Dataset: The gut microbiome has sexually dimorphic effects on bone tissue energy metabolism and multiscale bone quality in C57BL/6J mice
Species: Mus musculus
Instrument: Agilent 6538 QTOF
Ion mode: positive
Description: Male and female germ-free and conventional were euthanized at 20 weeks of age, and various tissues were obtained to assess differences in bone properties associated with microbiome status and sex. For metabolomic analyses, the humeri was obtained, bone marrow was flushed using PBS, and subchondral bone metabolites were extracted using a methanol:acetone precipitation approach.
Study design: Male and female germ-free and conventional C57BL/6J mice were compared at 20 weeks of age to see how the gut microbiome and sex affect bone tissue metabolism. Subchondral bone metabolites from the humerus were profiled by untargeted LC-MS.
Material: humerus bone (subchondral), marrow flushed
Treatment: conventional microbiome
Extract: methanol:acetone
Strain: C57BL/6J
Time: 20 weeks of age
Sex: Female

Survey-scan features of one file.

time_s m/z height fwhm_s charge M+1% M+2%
1331 165.922 3.4e3 19 - - -
1331 158.066 2.8e3 16 - - -
1331 116.106 2.0e3 12 - - -
1331 133.072 1.9e3 27 - - -
1331 260.925 1.9e3 12 - - -
1331 180.147 1.9e3 8 - - -
1332 124.408 3.2e3 12 - - -
1332 124.470 2.8e3 16 3 38 -
1332 331.204 2.0e3 27 - - -
1332 273.160 1.4e3 11 - - -
1334 124.718 1.4e3 8 - - -
1335 161.106 2.5e3 15 - - -
1335 116.102 2.4e3 16 - - -
1337 153.116 3.1e3 11 - - -
1337 438.187 2.7e3 22 - - -
1337 175.118 2.5e3 23 - - -
1338 245.133 3.4e3 49 - - -
1338 303.135 1.8e3 12 - - -
1338 369.880 1.7e3 14 - - -
1339 289.155 3.4e3 136 - - -
1339 206.890 3.4e3 31 - - -
1339 259.108 2.8e3 41 - - -
1339 447.894 2.5e3 10 - - -
1339 233.906 2.3e3 26 - - -
1339 172.089 1.7e3 34 - - -
1341 453.157 2.1e3 16 - - -
1342 437.867 3.4e3 44 - - -
1342 175.030 2.1e3 15 - - -
1342 319.145 1.6e3 14 - - -
1343 162.992 3.8e3 23 - - -
1343 379.913 2.7e3 48 - - -
1345 550.620 4.7e3 49 - - -
1345 198.125 4.0e3 30 - - -
1345 175.952 2.7e3 19 - - -
1346 349.176 2.8e3 27 - - -
1347 134.016 2.5e3 26 - - -
1347 176.062 2.2e3 34 - - -
1347 295.087 2.2e3 18 - - -
1347 273.160 1.8e3 11 - - -
1349 284.907 3.5e3 71 - - -
1349 289.119 3.2e3 67 - - -
1350 305.154 6.2e3 29 - - -
1350 175.118 2.3e3 19 - - -
1352 124.253 3.1e3 15 - - -
1352 389.243 2.5e3 33 - - -
1353 420.882 6.9e3 12 - - -
1353 213.144 2.4e3 16 - - -
1353 268.257 2.1e3 10 - - -
1353 106.955 2.1e3 11 - - -
1353 298.340 1.8e3 14 - - -
1354 828.792 2.7e3 12 - - -
1354 252.871 2.4e3 25 - - -
1354 709.819 2.3e3 12 - - -
1356 522.586 2.8e3 20 - - -
1357 368.417 2.5e3 27 - - -
1357 146.978 2.4e3 35 - - -
1358 161.013 2.3e3 22 - - -
1358 296.289 1.7e3 10 - - -
1360 124.287 2.2e3 8 - - -
1361 133.956 2.6e3 23 - - -
1361 666.822 2.4e3 18 - - -
1361 505.852 2.2e3 38 - - -
1362 104.958 3.7e3 60 - - -
1362 410.847 3.1e3 19 - - -
1364 702.850 5.6e3 11 - - -
1364 394.876 2.6e3 16 - - -
1364 573.840 2.4e3 38 - - -
1364 478.838 2.2e3 30 - - -
1365 404.912 6.2e3 22 - - -
1365 379.907 2.6e3 11 - - -
1365 551.624 2.3e3 11 - - -
1367 331.204 1.8e3 5 - - -
1368 139.100 7.1e3 10 - - -
1368 404.905 6.7e3 14 - - -
1368 135.102 3.5e3 37 - - -
1368 625.863 2.6e3 20 - - -
1368 410.854 2.5e3 11 - - -
1368 124.202 2.4e3 7 - - -
1368 626.838 2.1e3 11 - - -
1369 104.104 5.5e3 95 - - -
1369 777.799 3.0e3 44 - - -
1371 447.894 3.7e3 29 - - -
1371 116.102 3.2e3 19 - - -
1371 682.794 3.2e3 35 - - -
1371 515.882 3.2e3 49 - - -
1371 845.788 2.5e3 42 - - -
1376 166.133 7.3e3 18 - - -
1376 530.855 3.7e3 64 - - -
1376 583.873 3.0e3 75 - - -
1376 614.810 2.7e3 53 - - -
1377 709.819 3.0e3 16 - - -
1377 625.854 2.5e3 30 - - -
1377 161.013 2.3e3 10 - - -
1379 422.875 4.1e3 110 - - -
1380 598.842 4.8e3 94 - - -
1380 693.843 2.5e3 38 - - -
1381 886.759 3.0e3 40 - - -
1381 651.855 3.0e3 42 - - -
1381 1006.757 2.9e3 71 - - -
1381 954.748 2.3e3 31 - - -
